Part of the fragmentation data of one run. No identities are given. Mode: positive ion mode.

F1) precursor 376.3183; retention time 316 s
strong (>30%): 57.0704 83.0695
medium (5-30%): 82.0532 109.0739 251.2478
weak (<5%): 95.0663

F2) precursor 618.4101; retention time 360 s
strong (>30%): 195.0025
medium (5-30%): 86.0966 104.1078 115.0359 120.9655 176.9948 196.0056
weak (<5%): 57.0684 107.0828 124.9348 165.9817 171.0812 176.9608 302.9943

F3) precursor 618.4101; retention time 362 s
strong (>30%): 195.0027
medium (5-30%): 70.0659 86.0960 115.0359 120.9656 176.9904 184.0708 196.0043 196.9780 229.1402
weak (<5%): 127.0335 140.0723 169.0978 191.9975

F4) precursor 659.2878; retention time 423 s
strong (>30%): 659.2869
medium (5-30%): 391.1638
weak (<5%): 55.0540 57.0678 71.0487 121.1019 124.9354 173.0609 184.0722 406.3978 444.4113 485.2211 616.3429 616.4039

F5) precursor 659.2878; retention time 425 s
strong (>30%): 659.2827
medium (5-30%): 57.0333 92.0714 124.9380 141.0490 142.9458 151.1411 173.0949 177.9344 184.0720 298.2221 389.2754 404.2993 583.2925

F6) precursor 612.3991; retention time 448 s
strong (>30%): 473.3982 612.4022
medium (5-30%): 95.0868 103.0398 129.0539 164.0067 209.1149 474.4037 490.4608 569.3559 570.3580
weak (<5%): 104.1062 371.3686 551.3465

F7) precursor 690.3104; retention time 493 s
strong (>30%): 164.0073 647.2663 649.2652 690.3090
medium (5-30%): 120.9656 567.3394 648.2690 650.2692
weak (<5%): 95.0475 145.9955 149.1316 235.2368 527.3067 549.2927

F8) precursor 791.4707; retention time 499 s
strong (>30%): 184.0735 791.4710
weak (<5%): 83.0843 89.0600 114.1023 223.0579 373.0967 422.8866 437.3997 543.2889 546.4445 609.5045 615.5508 776.0129

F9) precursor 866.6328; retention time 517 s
strong (>30%): 866.6317
weak (<5%): 115.9370 184.0742 262.2330 322.2368 359.2260 430.3890 468.8321 633.4676 722.5129 785.4688 810.4655 836.5975 843.8819

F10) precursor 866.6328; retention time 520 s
strong (>30%): 866.6327
weak (<5%): 88.1110 302.2484 328.6978 595.0675

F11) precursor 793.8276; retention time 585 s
strong (>30%): 397.4207 398.4208
medium (5-30%): 399.4220

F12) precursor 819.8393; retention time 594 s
strong (>30%): 397.4150 398.4180 423.4307 424.4325
medium (5-30%): 425.4376
weak (<5%): 399.4216

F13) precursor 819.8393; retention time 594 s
strong (>30%): 397.4146 398.4180 423.4303 424.4330
medium (5-30%): 130.1583 186.2205 268.2996 425.4397
weak (<5%): 57.0691 71.0853 214.2514 269.3019 399.4211

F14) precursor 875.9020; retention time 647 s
strong (>30%): 425.4467 426.4494 451.4625 452.4652
medium (5-30%): 453.4678
weak (<5%): 427.4517

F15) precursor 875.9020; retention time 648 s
strong (>30%): 425.4465 426.4501 451.4619 452.4648
medium (5-30%): 427.4531
weak (<5%): 453.4673

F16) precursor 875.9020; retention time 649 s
strong (>30%): 425.4469 426.4490 451.4616 452.4648
medium (5-30%): 158.1898 186.2200 214.2535 268.2996 427.4501 453.4651
weak (<5%): 71.0859 269.3011

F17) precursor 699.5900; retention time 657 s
strong (>30%): 699.5885
weak (<5%): 55.0541 97.1000 119.0844 139.1117 167.0334 185.1505 185.9976 321.2423 369.3113 472.4508 477.3208 614.5513 633.5187

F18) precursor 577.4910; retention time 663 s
strong (>30%): 390.3566 391.3629 419.3600 420.3617 435.3539
medium (5-30%): 292.2477 305.2560 347.3015 348.3084 375.3355 376.3367 389.3503 531.4849 532.4896

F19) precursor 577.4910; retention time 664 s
strong (>30%): 419.3590 420.3637 435.3538
medium (5-30%): 208.1550 221.0836 222.1667 292.2441 305.2571 347.3013 348.3079 361.3172 390.3557 391.3616 531.4865

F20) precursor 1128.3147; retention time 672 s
strong (>30%): 355.0690 429.0878 1128.3126
medium (5-30%): 221.0838 281.0503 282.0516 295.1018 356.0695 357.0655 430.0898 431.0860 503.1058 504.1065 505.1076

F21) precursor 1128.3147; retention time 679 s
strong (>30%): 221.0837 281.0500 355.0698 429.0876 430.0898 1128.3124
medium (5-30%): 295.1023 341.0153 356.0697 357.0669 431.0877 503.1085 504.1054 577.1252

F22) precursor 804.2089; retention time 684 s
strong (>30%): 73.0468 207.0682 221.0838 266.9986 281.0513 341.0170 341.0538 355.0695
medium (5-30%): 147.0647 207.0317 342.0168 356.0696 400.9831 415.0350

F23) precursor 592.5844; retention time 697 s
strong (>30%): 56.0492 89.0420 264.2689 592.5837
medium (5-30%): 57.0523 59.0311 101.0408 575.5599 576.5570
weak (<5%): 107.0863 129.1098 268.2611 323.2734 355.3659

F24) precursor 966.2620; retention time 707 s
strong (>30%): 221.0844 281.0511 355.0704 356.0695 429.0879 430.0889 431.0862 503.1066 504.1068 966.2612
medium (5-30%): 282.0495 357.0667 369.1218 505.1054

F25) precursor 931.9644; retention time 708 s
strong (>30%): 453.4778 454.4807 479.4937 480.4968
medium (5-30%): 455.4835 481.4984
weak (<5%): 931.9610

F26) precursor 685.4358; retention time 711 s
strong (>30%): 685.4360

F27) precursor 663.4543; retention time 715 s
strong (>30%): 439.2037 495.2668 496.2692
medium (5-30%): 57.0700 327.0770 383.1407 384.1433 440.2063 497.2711 551.3279 552.3309
weak (<5%): 441.2104 553.3359

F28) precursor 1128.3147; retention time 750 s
strong (>30%): 221.0838 281.0499 355.0691 356.0703 429.0886 430.0880 1128.3135
medium (5-30%): 295.1018 369.1215 431.0848 503.1067 504.1084 505.1052 577.1237

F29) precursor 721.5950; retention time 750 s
strong (>30%): 721.5952
weak (<5%): 205.1227 221.0820 308.1702 352.2816 363.3162 387.2948 423.2756 439.2835 599.4739 616.4790

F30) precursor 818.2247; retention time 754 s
strong (>30%): 73.0465 147.0649 207.0320 221.0835 281.0512 341.0178 355.0698
medium (5-30%): 266.9983 282.0498 283.0490 342.0185 356.0700 357.0673 415.0373

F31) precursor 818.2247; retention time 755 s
strong (>30%): 73.0467 147.0652 207.0305 221.0842 266.9986 281.0500 341.0184 355.0704
medium (5-30%): 222.0849 282.0529 283.0476 356.0705 357.0680 415.0359

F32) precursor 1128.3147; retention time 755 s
strong (>30%): 221.0855 281.0519 355.0704 429.0889 430.0884 503.1070 1128.3116
medium (5-30%): 222.0841 295.1035 356.0714 357.0678 504.1061 505.1015 577.1235

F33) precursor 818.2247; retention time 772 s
strong (>30%): 73.0467 147.0657 207.0318 221.0840 266.9983 281.0509 341.0178 355.0691 356.0695 357.0684
medium (5-30%): 282.0508 342.0170 400.9844 415.0363

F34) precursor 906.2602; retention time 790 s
strong (>30%): 73.0466 147.0653 221.0842 281.0507 341.0172 355.0695 429.0888
medium (5-30%): 207.0321 222.0848 282.0510 342.0176 356.0707 357.0663 430.0869

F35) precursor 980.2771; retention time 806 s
strong (>30%): 147.0653 207.0310 221.0835 281.0510 341.0168 355.0699 429.0886
medium (5-30%): 73.0460 282.0517 283.0488 356.0688 357.0661 415.0349 430.0877

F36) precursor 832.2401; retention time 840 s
strong (>30%): 355.0699 356.0699 832.2396
medium (5-30%): 221.0839 281.0505 282.0510 295.1028 357.0682 415.0370 429.0885 430.0895 503.1076 504.1082 577.1260

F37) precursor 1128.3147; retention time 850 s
strong (>30%): 221.0842 281.0505 355.0700 429.0892 430.0877 503.1042 1128.3142
medium (5-30%): 295.1020 356.0695 357.0671 369.1215 431.0846 504.1065 505.1038

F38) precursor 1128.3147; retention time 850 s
strong (>30%): 147.0647 207.0305 221.0844 281.0504 341.0168 355.0689 429.0868
medium (5-30%): 73.0468 222.0849 282.0532 295.1027 356.0721 430.0892 431.0867

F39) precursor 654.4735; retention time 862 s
strong (>30%): 162.0188 370.2005 654.4739
medium (5-30%): 89.0590 140.0367 175.1320 371.2038 388.2092 394.2040 543.1841
weak (<5%): 320.2549 346.2025 384.2204 571.2360

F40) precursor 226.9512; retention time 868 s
strong (>30%): 90.9762
medium (5-30%): 83.0475 95.9072 97.9048 107.0604 160.0863 169.0773 169.0973 192.9418 214.1236
weak (<5%): 126.1316 136.0909

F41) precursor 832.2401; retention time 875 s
strong (>30%): 355.0699 356.0712 832.2386
medium (5-30%): 221.0840 281.0506 282.0516 295.1018 341.0165 357.0677 429.0874 430.0892 431.0850 503.1065 504.1080

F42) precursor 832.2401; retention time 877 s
strong (>30%): 281.0508 355.0690 356.0703 832.2374
medium (5-30%): 147.0640 221.0838 282.0510 295.1017 357.0663 429.0883 430.0916 431.0856 503.1050 504.1053

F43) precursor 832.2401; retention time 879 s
strong (>30%): 73.0466 147.0648 221.0842 281.0509 355.0686 356.0706
medium (5-30%): 207.0317 222.0854 266.9991 282.0512 283.0514 341.0173 357.0674 415.0357

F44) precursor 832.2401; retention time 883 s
strong (>30%): 281.0507 355.0691 356.0698 832.2394
medium (5-30%): 147.0635 221.0834 222.0837 283.0492 357.0658 358.0645 429.0895 503.1054 577.1295 578.1246

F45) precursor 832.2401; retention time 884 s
strong (>30%): 73.0464 147.0657 221.0844 266.9972 281.0510 282.0521 341.0176 355.0682 356.0687
medium (5-30%): 207.0327 283.0488 326.9643 342.0168 415.0367

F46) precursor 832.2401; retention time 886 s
strong (>30%): 221.0849 281.0503 355.0695 356.0685 832.2389
medium (5-30%): 222.0874 282.0507 295.1030 357.0692 416.0357 429.0898 503.1033 504.1096 577.1279

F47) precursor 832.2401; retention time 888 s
strong (>30%): 281.0501 355.0693 356.0690 832.2380
medium (5-30%): 147.0629 221.0862 295.1000 357.0707 358.0663 369.1186 429.0851 484.2429 503.1088 818.1996

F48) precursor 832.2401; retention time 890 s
strong (>30%): 355.0699 356.0681 429.0855
medium (5-30%): 73.0454 221.0842 281.0507 282.0534 357.0652 358.0653 432.0897 503.1053 504.1072 815.2026 832.2357

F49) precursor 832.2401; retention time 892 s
strong (>30%): 221.0819 281.0498 283.0495 355.0706 356.0735 357.0694 358.0689 429.0896 652.2065 832.2352
medium (5-30%): 97.0637 370.1184 430.0895 751.3816

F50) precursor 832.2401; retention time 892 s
strong (>30%): 73.0468 147.0650 221.0842 266.9989 281.0511 341.0166 355.0692 356.0692 417.0369
medium (5-30%): 148.0675 184.0713 282.0508 357.0641 415.0385

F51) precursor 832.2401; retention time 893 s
strong (>30%): 355.0686 832.2328
medium (5-30%): 222.0837 281.0515 295.0972 296.1067 343.0149 356.0686 357.0713 369.1143 430.0867 505.1019 577.1299 788.5234

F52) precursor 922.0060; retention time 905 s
strong (>30%): 789.9866 922.0078
medium (5-30%): 51.0034 95.0086 104.0303 137.0947 250.9137 433.9374 545.9570 565.9587 677.9731 769.9663 790.9891 884.5797

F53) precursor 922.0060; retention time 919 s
strong (>30%): 677.9716 789.9862 790.9850 922.0053
medium (5-30%): 229.9194 250.9096 267.9974 321.9272 341.9348 480.9566 543.9623 545.9617 566.9425 657.9697

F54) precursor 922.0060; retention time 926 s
strong (>30%): 789.9904 922.0088
medium (5-30%): 154.9962 250.9122 321.9242 451.9512 565.9655 677.9781
weak (<5%): 248.9175 369.9349 412.9320 566.9470 675.9711 678.9756

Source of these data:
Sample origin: Tunicata
Acquired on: 6545 Q-TOF LC/MS
Preparation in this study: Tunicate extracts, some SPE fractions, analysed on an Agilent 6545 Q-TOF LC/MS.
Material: tunicate
Method: Agilent 6545 Q-TOF LC/MS
Title: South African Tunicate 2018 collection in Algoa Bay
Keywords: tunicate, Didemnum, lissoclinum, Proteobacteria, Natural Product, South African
